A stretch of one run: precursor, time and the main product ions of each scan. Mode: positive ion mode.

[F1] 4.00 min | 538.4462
59.0687 190
83.0822 104
88.1148 296
100.1141 999
133.0612 169
281.0463 219
281.0598 137
371.2531 126
386.2962 208
431.0652 135
478.3401 214
479.3704 446
503.4447 361
521.4650 317

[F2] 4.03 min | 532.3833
88.1135 65
109.1028 13
119.0794 28
119.0897 42
120.0876 97
281.1866 106
325.3107 160
329.2160 92
472.2852 83
472.3067 28
515.3492 216
515.3633 389
515.4178 230
532.3785 999

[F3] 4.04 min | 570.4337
133.0630 38
177.0899 349
281.2545 15
297.2331 16
371.2155 66
385.2088 35
489.4600 175
507.4779 20
517.4578 136
535.4606 71
553.4041 50
553.4865 133
568.6424 21
570.4336 999

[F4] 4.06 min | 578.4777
100.1128 71
279.1988 38
293.2104 39
307.2284 41
321.2409 31
335.2563 41
391.3193 51
419.3513 208
461.3613 149
479.3728 976
525.4664 28
543.4779 91
561.4860 318
578.4788 999

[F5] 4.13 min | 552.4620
74.0983 126
88.1122 23
100.1139 21
133.0648 18
385.2759 35
419.3540 19
461.3636 15
467.2361 27
479.3732 82
492.2180 21
499.4474 89
517.4623 149
535.4736 93
552.4648 999

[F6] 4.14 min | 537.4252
59.0627 144
88.1133 10
337.2028 11
391.2591 12
417.2857 89
433.2868 38
433.3044 22
436.2411 16
477.2206 28
477.3230 62
479.3621 16
520.1308 20
520.4556 13
537.4266 999

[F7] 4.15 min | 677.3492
59.0633 63
615.2138 16
616.1632 41
617.1799 774
617.4078 35
617.4357 51
677.3492 999

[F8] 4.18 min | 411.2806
88.1137 27
151.0263 21
312.3263 53
351.2574 999
353.3156 27
366.2068 22
393.3712 30
394.3084 31

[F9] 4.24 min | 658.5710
100.1122 275
459.2736 26
473.2578 58
596.7391 23
597.4274 33
598.4193 432
599.4233 35
617.1674 21
617.4516 28
622.4124 19
623.4688 25
641.3894 60
641.4841 34
658.5748 999

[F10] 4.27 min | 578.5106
100.1118 39
263.2380 35
279.2310 39
280.2309 25
391.3534 22
461.3643 27
477.3959 23
479.3722 302
525.4648 112
543.4765 300
561.4890 999
578.5047 994

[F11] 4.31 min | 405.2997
57.0732 98
71.0879 198
85.1066 38
113.1346 128
149.0237 527
238.9198 49
261.1452 80
275.1706 104
279.2258 59
284.9994 36
293.1694 49
293.1848 36
304.1743 49
405.3037 999

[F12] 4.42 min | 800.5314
184.0731 236
392.2911 29
695.5092 24
720.5374 21
782.5688 999

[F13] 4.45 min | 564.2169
100.1116 121
133.0063 97
159.0812 369
175.0601 252
233.1009 337
307.1219 153
355.0693 402
371.0883 157
371.1041 362
423.4009 108
443.9966 177
458.3349 202
547.4413 98
564.2147 999

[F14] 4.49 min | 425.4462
88.0773 316
88.1127 999
100.1109 25
326.2650 43
326.2878 28
365.1660 25
425.4476 210

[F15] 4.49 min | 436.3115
149.0231 684
153.0580 34
167.0338 101
261.1474 65
279.1580 98
363.1104 39
374.2707 51
376.2886 426
391.2858 660
418.1594 56
418.3898 44
419.1650 999
419.3181 80
436.3123 833

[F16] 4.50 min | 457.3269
88.1128 62
155.0285 16
173.0398 63
240.0126 41
295.1913 45
323.2253 142
345.9461 65
359.9658 50
397.0550 17
397.2860 271
397.3095 35
399.2714 53
429.3276 18
457.3249 999

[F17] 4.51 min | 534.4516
100.1101 158
357.0751 126
361.1908 177
377.0881 436
397.0311 266
418.1593 160
433.1549 999
435.3486 528
439.1288 357
452.3821 478
474.3182 203
489.2127 162
517.4402 152
534.4485 920

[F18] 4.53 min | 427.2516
101.1162 8
164.9848 90
179.0016 196
180.9852 11
194.9948 9
217.0624 10
247.0642 116
261.0836 20
326.1837 12
329.1428 19
382.2345 10
409.3437 10
410.4088 33
427.2525 999

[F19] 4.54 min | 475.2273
147.0203 68
147.1185 22
148.0244 32
149.0246 24
165.0309 28
307.0402 26
335.1791 26
361.0996 28
362.0992 36
363.1023 70
417.1589 65
418.1626 284
419.1657 999
475.2280 644

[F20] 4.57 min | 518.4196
83.0873 22
100.1136 450
102.0921 23
249.0678 41
305.1334 143
335.1923 28
361.1920 449
417.1596 211
417.2589 387
419.3179 25
473.3200 723
518.4216 999

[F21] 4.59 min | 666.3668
335.1766 28
433.1519 32
453.1209 33
509.1863 120
565.2476 92
621.3115 999
666.3686 860

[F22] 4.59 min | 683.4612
59.0636 23
336.1794 32
337.1848 23
455.1270 31
510.1942 109
511.1920 130
566.2507 70
567.2557 127
621.3139 26
622.3204 183
623.3161 999
683.4631 493

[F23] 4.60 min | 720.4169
55.0583 7
83.0877 17
100.1136 184
509.1871 13
565.2511 11
621.3113 195
718.1153 15
720.4144 999

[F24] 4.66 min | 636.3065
377.0728 40
509.1686 234
510.1840 210
565.2106 49
619.2842 151
621.2792 52
621.3140 999
622.3189 336
622.3328 103

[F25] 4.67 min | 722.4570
100.1136 57
101.1143 31
102.1289 232
509.1868 70
565.2468 56
621.3098 999
623.3142 49

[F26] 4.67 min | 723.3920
100.1124 20
102.1288 194
103.1318 33
509.1856 35
510.1886 62
565.2523 22
566.2507 59
621.3104 202
622.3155 999

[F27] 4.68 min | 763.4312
142.1314 25
143.1181 461
143.1545 999
184.0702 36
355.0708 22
621.3135 90
622.3010 34
643.2924 61
703.3021 567
721.2988 30
722.2443 38
722.2632 56
763.4327 801

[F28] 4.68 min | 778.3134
157.0948 27
157.1341 32
158.1175 37
158.1590 22
184.0753 41
593.5174 23
621.3096 41
643.2863 84
644.2842 52
698.5519 62
719.2791 999
720.2732 158
737.2513 140
778.3242 157

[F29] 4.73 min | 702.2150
207.0321 45
223.0639 165
266.9987 135
281.0515 203
297.0823 123
315.0930 37
341.0185 308
355.0706 684
371.1020 677
429.0895 509
445.1207 484
519.1395 42
667.1760 169
702.2131 999

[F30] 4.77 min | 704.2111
343.0163 79
355.0702 151
356.0733 104
357.0721 195
371.1007 172
372.1030 89
373.0993 175
429.0863 85
431.0868 195
445.1224 81
447.1204 172
644.2969 388
669.1776 93
704.2136 999

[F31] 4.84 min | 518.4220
55.0591 11
83.0873 40
100.1131 488
280.1882 13
419.3084 19
458.3059 15
518.4202 999

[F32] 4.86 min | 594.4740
83.0877 13
88.1134 18
100.1129 193
184.0725 14
293.2090 16
391.3196 28
419.3488 38
457.0137 21
479.3717 35
495.3673 65
559.4632 24
577.4788 15
577.4996 34
594.4704 999

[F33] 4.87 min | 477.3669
59.0633 338
133.0872 19
215.1477 24
223.0516 19
279.1145 47
305.0288 27
335.1780 82
361.0873 28
361.1059 31
417.1574 244
445.3652 41
459.3735 39
459.4116 20
477.3732 999

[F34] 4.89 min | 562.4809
83.0878 15
88.1145 6
100.1131 206
436.3510 5
445.3611 17
445.3803 10
479.2301 6
562.4835 999

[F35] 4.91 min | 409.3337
149.0234 380
150.0255 205
151.0750 98
163.0764 82
165.0890 144
167.0368 65
177.0899 174
251.1645 66
279.1949 129
335.2578 100
373.3120 68
391.3203 92
392.2857 218
409.3327 999

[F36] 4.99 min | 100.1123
53.0416 40
55.0579 999
83.0880 816
100.1150 787

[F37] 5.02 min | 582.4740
88.0778 130
88.1135 219
100.1162 49
270.3171 133
413.3341 33
431.3265 101
431.3515 101
529.4962 112
547.5043 152
565.4183 309
565.5228 232
582.4769 999

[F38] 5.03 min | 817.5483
163.1109 64
179.1087 16
219.1736 161
364.1866 22
470.2304 54
475.2592 20
526.2908 54
576.2717 134
632.3321 245
688.3958 613
713.4838 26
744.4629 201
800.5234 82
817.5484 999

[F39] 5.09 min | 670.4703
100.1134 81
119.0848 336
189.1628 59
239.2353 50
373.3459 62
385.2980 635
501.3619 355
501.3801 72
519.3486 190
519.3789 461
625.4070 81
653.4166 274
653.4555 999
653.4835 527

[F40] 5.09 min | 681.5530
468.4753 26
474.4658 13
492.4784 16
498.4867 140
509.1802 12
565.2478 19
621.3152 91
622.4794 298
679.3911 8
681.5529 999

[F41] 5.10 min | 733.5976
184.0733 278
675.5432 999
733.5955 193

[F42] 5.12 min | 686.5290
184.0727 371
492.4831 24
514.4606 226
638.4554 332
657.0045 42
675.5431 999
686.5313 524

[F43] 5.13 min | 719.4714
184.0741 486
219.1742 999
496.2603 57
496.2878 173
616.4080 266
624.4400 27
646.3800 37
661.5190 41
675.5411 90
689.5226 42
697.5253 86
697.5506 28
702.4510 821
719.4819 872

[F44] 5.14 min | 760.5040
59.0632 83
184.0738 870
185.0784 48
601.5241 37
697.5277 33
698.5169 56
700.5428 50
702.5150 113
743.5396 45
760.5013 999

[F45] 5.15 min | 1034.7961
514.4602 41
638.4562 216
639.4802 24
644.3069 43
697.5264 999
698.5303 51
999.7350 22
1003.6393 24
1034.7936 694

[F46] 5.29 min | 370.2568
100.1139 19
104.1088 20
118.9196 25
136.9352 19
162.9464 238
184.0728 30
222.0185 57
239.1455 20
262.2538 126
264.2659 29
325.2918 13
355.2536 23
361.2511 245
370.2591 999

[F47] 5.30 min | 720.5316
518.4958 22
621.3469 999
720.5322 225

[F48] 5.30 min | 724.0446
146.9798 31
500.4760 27
540.4753 797
541.4783 316
664.4670 999
665.4682 612
721.2291 20
722.2290 25
724.0413 230

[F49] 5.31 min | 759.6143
184.0735 257
701.5592 999

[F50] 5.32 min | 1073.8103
540.4755 42
664.4661 136
723.5413 999
724.5464 33
1073.8134 827

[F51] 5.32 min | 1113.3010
540.4763 15
664.4455 18
664.4705 52
665.4810 29
723.5416 533
724.5463 162
725.5477 22
801.5117 33
802.5139 49
1051.3855 13
1052.7788 31
1082.2957 140
1083.2747 13
1113.3003 999

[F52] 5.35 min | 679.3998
59.0631 261
184.0732 999
185.0766 245
186.0775 71
619.1823 37
621.3471 125

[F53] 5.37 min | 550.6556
59.0641 285
100.1094 210
100.1180 158
123.0831 100
132.1377 176
133.0873 281
239.1504 379
351.2733 508
403.3585 181
433.3633 329
445.3782 143
515.4534 154
533.3765 104
550.6599 999

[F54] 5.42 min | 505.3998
59.0633 526
207.1396 18
271.1180 34
392.2340 40
414.2482 17
447.3808 34
470.3794 108
505.4024 999

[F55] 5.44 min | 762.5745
184.0735 181
689.5630 36
704.5239 999
762.5773 657

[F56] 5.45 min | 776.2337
223.0641 142
267.0000 127
281.0519 367
297.0834 141
341.0189 305
355.0711 703
371.1023 837
389.1123 66
429.0899 460
445.1215 495
503.1090 338
519.1407 125
741.1965 354
776.2318 999

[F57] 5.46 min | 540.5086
59.0611 621
88.1137 410
100.1148 175
264.2698 213
327.1894 237
523.4161 999

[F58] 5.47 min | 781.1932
184.0732 556
185.0760 74
357.0722 25
358.0659 20
359.0659 18
372.1035 17
374.0958 24
375.0976 20
448.1112 18
746.1880 41
781.1924 999

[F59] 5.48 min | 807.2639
184.0729 297
185.0765 62
186.0772 36
222.0895 48
537.3303 48
538.3504 59
607.4215 54
621.4255 41
622.4389 87
651.4385 85
661.4631 66
667.4363 38
787.5345 70
807.2617 999

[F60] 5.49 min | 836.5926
184.0727 112
651.5280 31
778.5364 999
836.5988 433

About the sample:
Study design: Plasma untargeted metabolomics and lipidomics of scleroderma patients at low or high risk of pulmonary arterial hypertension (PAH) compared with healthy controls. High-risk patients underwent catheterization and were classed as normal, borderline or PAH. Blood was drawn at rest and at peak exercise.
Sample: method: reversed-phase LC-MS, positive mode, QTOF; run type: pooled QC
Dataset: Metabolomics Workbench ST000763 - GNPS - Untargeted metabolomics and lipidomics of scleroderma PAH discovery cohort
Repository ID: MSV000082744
